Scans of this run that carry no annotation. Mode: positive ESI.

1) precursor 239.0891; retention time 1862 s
| mass | intensity |
| --- | --- |
| 77.0118 | 5.0 |
| 147.9398 | 6.6 |
| 212.0484 | 5.6 |
| 218.1294 | 5.9 |
| 239.0901 | 100.0 |

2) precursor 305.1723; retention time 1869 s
| mass | intensity |
| --- | --- |
| 86.0884 | 6.5 |
| 87.0937 | 7.0 |
| 96.0981 | 6.8 |
| 113.0661 | 8.5 |
| 181.8537 | 6.4 |
| 195.0564 | 7.1 |
| 305.1721 | 100.0 |

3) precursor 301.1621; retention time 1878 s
| mass | intensity |
| --- | --- |
| 54.9567 | 5.3 |
| 219.8903 | 17.0 |
| 256.0208 | 7.2 |
| 287.1654 | 6.4 |
| 301.1626 | 100.0 |

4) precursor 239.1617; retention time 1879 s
| mass | intensity |
| --- | --- |
| 77.9705 | 25.8 |
| 168.9619 | 31.5 |
| 172.1702 | 30.0 |
| 239.1624 | 100.0 |

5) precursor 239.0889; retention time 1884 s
| mass | intensity |
| --- | --- |
| 121.1287 | 4.7 |
| 160.1831 | 4.6 |
| 189.2094 | 5.3 |
| 209.1675 | 4.9 |
| 239.0894 | 100.0 |

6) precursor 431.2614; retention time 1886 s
| mass | intensity |
| --- | --- |
| 54.0089 | 5.5 |
| 60.0823 | 7.0 |
| 63.0959 | 5.7 |
| 70.9304 | 6.3 |
| 122.0514 | 6.2 |
| 202.1609 | 6.7 |
| 219.2654 | 9.5 |
| 401.6664 | 7.2 |
| 431.2617 | 100.0 |

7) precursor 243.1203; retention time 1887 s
| mass | intensity |
| --- | --- |
| 167.9870 | 6.2 |
| 175.1386 | 6.1 |
| 243.1207 | 100.0 |

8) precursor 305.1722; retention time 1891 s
| mass | intensity |
| --- | --- |
| 51.0638 | 4.3 |
| 64.0130 | 5.0 |
| 305.1725 | 100.0 |

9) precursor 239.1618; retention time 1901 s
| mass | intensity |
| --- | --- |
| 150.1832 | 22.1 |
| 163.0757 | 42.1 |
| 219.1580 | 56.7 |
| 239.1625 | 100.0 |

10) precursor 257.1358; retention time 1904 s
| mass | intensity |
| --- | --- |
| 219.9666 | 3.3 |
| 257.1361 | 100.0 |

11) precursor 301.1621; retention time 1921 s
| mass | intensity |
| --- | --- |
| 68.0986 | 8.1 |
| 90.9208 | 7.1 |
| 142.9901 | 8.4 |
| 185.9583 | 7.8 |
| 189.1515 | 8.1 |
| 198.1082 | 7.2 |
| 241.8613 | 7.7 |
| 301.1619 | 100.0 |

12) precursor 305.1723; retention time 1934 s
| mass | intensity |
| --- | --- |
| 71.0986 | 4.8 |
| 97.0161 | 5.4 |
| 101.0790 | 6.2 |
| 305.1726 | 100.0 |

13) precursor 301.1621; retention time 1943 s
| mass | intensity |
| --- | --- |
| 74.9256 | 5.8 |
| 112.9710 | 5.6 |
| 212.0864 | 6.9 |
| 216.0634 | 37.6 |
| 219.8758 | 6.9 |
| 294.1937 | 6.5 |
| 301.1621 | 100.0 |

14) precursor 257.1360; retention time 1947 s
| mass | intensity |
| --- | --- |
| 54.9821 | 2.5 |
| 219.8904 | 6.0 |
| 222.1225 | 3.1 |
| 257.1361 | 100.0 |

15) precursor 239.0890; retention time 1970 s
| mass | intensity |
| --- | --- |
| 125.8555 | 4.3 |
| 175.1388 | 4.3 |
| 199.0384 | 4.6 |
| 200.1520 | 4.5 |
| 239.0899 | 100.0 |

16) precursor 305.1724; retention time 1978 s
| mass | intensity |
| --- | --- |
| 71.9761 | 4.4 |
| 79.9741 | 4.8 |
| 80.1100 | 4.5 |
| 248.0008 | 5.8 |
| 305.1730 | 100.0 |

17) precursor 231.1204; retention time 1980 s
| mass | intensity |
| --- | --- |
| 61.9769 | 6.6 |
| 102.0759 | 7.8 |
| 170.9592 | 7.5 |
| 231.1207 | 100.0 |

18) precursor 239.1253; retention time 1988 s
| mass | intensity |
| --- | --- |
| 69.0505 | 36.0 |
| 72.0686 | 35.1 |
| 76.0241 | 37.9 |
| 175.9933 | 32.5 |
| 194.7674 | 35.8 |
| 205.9592 | 35.8 |
| 239.1256 | 100.0 |

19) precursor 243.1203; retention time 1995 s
| mass | intensity |
| --- | --- |
| 119.8346 | 4.2 |
| 150.0719 | 4.4 |
| 163.1880 | 4.2 |
| 243.1207 | 100.0 |

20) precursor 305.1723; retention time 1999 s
| mass | intensity |
| --- | --- |
| 56.0277 | 3.4 |
| 96.8664 | 4.2 |
| 99.1362 | 3.9 |
| 120.8720 | 4.1 |
| 202.7583 | 4.2 |
| 251.0060 | 4.8 |
| 305.1729 | 100.0 |

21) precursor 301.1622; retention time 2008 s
| mass | intensity |
| --- | --- |
| 84.8834 | 6.5 |
| 88.0992 | 6.8 |
| 159.1232 | 7.6 |
| 216.2510 | 26.8 |
| 301.1624 | 100.0 |

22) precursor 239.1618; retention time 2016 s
| mass | intensity |
| --- | --- |
| 90.1022 | 30.1 |
| 208.2659 | 33.2 |
| 239.1617 | 100.0 |

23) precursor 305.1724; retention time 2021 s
| mass | intensity |
| --- | --- |
| 54.0102 | 5.5 |
| 59.9423 | 4.8 |
| 101.0975 | 6.4 |
| 150.0162 | 6.1 |
| 305.1735 | 100.0 |

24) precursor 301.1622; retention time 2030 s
| mass | intensity |
| --- | --- |
| 62.8880 | 5.7 |
| 74.0364 | 6.8 |
| 87.8819 | 8.0 |
| 141.9240 | 7.8 |
| 198.1678 | 7.1 |
| 217.1449 | 10.5 |
| 217.1572 | 11.9 |
| 222.8870 | 7.3 |
| 255.1564 | 7.3 |
| 301.1621 | 100.0 |

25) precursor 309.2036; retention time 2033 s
| mass | intensity |
| --- | --- |
| 51.0453 | 5.8 |
| 59.0494 | 18.0 |
| 80.9410 | 6.9 |
| 91.0647 | 6.3 |
| 108.8635 | 7.2 |
| 117.0910 | 11.1 |
| 118.9466 | 7.3 |
| 175.1951 | 6.8 |
| 198.8314 | 6.9 |
| 218.0774 | 21.3 |
| 309.2037 | 100.0 |

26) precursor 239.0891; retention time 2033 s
| mass | intensity |
| --- | --- |
| 62.9652 | 4.8 |
| 67.9458 | 5.6 |
| 219.9638 | 10.5 |
| 219.9750 | 9.5 |
| 239.0901 | 100.0 |

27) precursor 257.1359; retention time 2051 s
| mass | intensity |
| --- | --- |
| 61.9250 | 2.3 |
| 66.0876 | 2.5 |
| 89.9157 | 2.6 |
| 96.0542 | 2.9 |
| 104.9026 | 3.2 |
| 110.9142 | 2.6 |
| 111.9779 | 2.7 |
| 135.1376 | 3.0 |
| 139.8431 | 2.8 |
| 150.1457 | 2.6 |
| 216.2425 | 5.4 |
| 216.2545 | 10.9 |
| 250.9960 | 2.9 |
| 257.1361 | 100.0 |

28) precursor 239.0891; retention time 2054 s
| mass | intensity |
| --- | --- |
| 65.8977 | 6.0 |
| 93.0700 | 5.4 |
| 202.9427 | 6.4 |
| 239.0898 | 100.0 |

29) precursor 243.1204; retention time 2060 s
| mass | intensity |
| --- | --- |
| 68.9266 | 3.3 |
| 83.9587 | 3.3 |
| 243.1207 | 100.0 |

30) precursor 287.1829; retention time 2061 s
| mass | intensity |
| --- | --- |
| 51.0008 | 5.5 |
| 55.0794 | 5.2 |
| 57.0413 | 5.4 |
| 69.0700 | 12.5 |
| 92.8905 | 6.8 |
| 111.1170 | 20.4 |
| 126.0855 | 7.1 |
| 148.1869 | 6.7 |
| 150.1396 | 6.6 |
| 170.0115 | 6.9 |
| 287.1833 | 100.0 |

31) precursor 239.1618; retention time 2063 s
| mass | intensity |
| --- | --- |
| 67.8857 | 29.2 |
| 77.9969 | 30.8 |
| 168.1737 | 30.7 |
| 239.1623 | 100.0 |

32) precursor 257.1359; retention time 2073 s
| mass | intensity |
| --- | --- |
| 117.8468 | 1.8 |
| 126.8986 | 1.8 |
| 189.0510 | 1.7 |
| 257.1362 | 100.0 |

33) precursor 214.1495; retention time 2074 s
| mass | intensity |
| --- | --- |
| 207.8956 | 6.6 |
| 214.1495 | 100.0 |

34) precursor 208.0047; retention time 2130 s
| mass | intensity |
| --- | --- |
| 59.0494 | 4.9 |
| 107.0704 | 5.5 |
| 161.9729 | 56.4 |
| 166.9557 | 16.9 |
| 184.9669 | 13.8 |
| 184.9889 | 100.0 |
| 190.1676 | 4.1 |

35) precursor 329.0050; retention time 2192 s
| mass | intensity |
| --- | --- |
| 98.9842 | 100.0 |
| 116.9947 | 6.4 |
| 174.9922 | 23.4 |
| 176.9894 | 12.1 |
| 218.8043 | 6.6 |

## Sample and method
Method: laboratory 24
Run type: blank
Dataset: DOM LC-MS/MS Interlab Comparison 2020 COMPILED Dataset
